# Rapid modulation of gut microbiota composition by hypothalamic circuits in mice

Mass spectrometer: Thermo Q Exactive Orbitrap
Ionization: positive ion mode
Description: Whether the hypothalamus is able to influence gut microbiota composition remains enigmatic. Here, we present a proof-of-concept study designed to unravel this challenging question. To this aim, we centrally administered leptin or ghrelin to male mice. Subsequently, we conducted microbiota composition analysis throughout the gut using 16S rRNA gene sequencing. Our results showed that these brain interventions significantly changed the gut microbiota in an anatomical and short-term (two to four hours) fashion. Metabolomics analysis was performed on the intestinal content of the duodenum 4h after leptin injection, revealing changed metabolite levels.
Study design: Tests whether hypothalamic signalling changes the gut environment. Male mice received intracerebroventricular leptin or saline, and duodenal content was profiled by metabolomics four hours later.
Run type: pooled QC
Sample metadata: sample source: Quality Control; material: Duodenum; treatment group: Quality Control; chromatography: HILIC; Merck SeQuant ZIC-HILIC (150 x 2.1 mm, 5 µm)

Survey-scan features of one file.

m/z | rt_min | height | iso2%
700.527 | 6.71 | 4.9e5 | -
160.133 | 6.71 | 4.7e5 | -
298.114 | 6.71 | 4.3e5 | -
728.558 | 6.71 | 3.0e5 | -
796.584 | 6.71 | 2.0e5 | -
782.603 | 6.71 | 1.8e5 | -
412.305 | 6.71 | 1.3e5 | -
61.029 | 6.71 | 8.9e4 | -
355.283 | 6.71 | 6.2e4 | -
192.159 | 6.71 | 4.1e4 | -
60.045 | 6.76 | 9.5e5 | -
730.537 | 6.76 | 2.7e5 | -
758.568 | 6.76 | 2.0e5 | -
455.322 | 6.76 | 1.9e5 | -
116.107 | 6.76 | 1.5e5 | -
702.540 | 6.76 | 9.5e4 | -
603.520 | 6.76 | 7.4e4 | -
130.159 | 6.82 | 5.6e5 | -
170.081 | 6.82 | 1.8e5 | -
100.076 | 6.87 | 1.3e6 | -
772.584 | 6.87 | 7.2e5 | -
388.305 | 6.87 | 5.2e5 | -
384.274 | 6.87 | 4.8e5 | -
443.323 | 6.87 | 3.2e5 | -
386.290 | 6.87 | 2.8e5 | -
83.066 | 6.87 | 1.7e5 | -
593.333 | 6.87 | 1.4e5 | -
84.044 | 6.87 | 1.3e5 | -
83.071 | 6.87 | 1.1e5 | -
489.307 | 6.87 | 5.6e4 | -
244.154 | 6.87 | 5.0e4 | -
370.355 | 6.87 | 4.9e4 | -
103.069 | 6.87 | 4.5e4 | -
131.053 | 6.87 | 4.0e4 | -
141.066 | 6.87 | 3.5e4 | -
279.170 | 6.93 | 9.3e5 | -
154.086 | 6.93 | 7.1e5 | -
174.124 | 6.93 | 2.7e5 | -
852.559 | 6.93 | 1.5e5 | -
316.212 | 6.93 | 1.4e5 | -
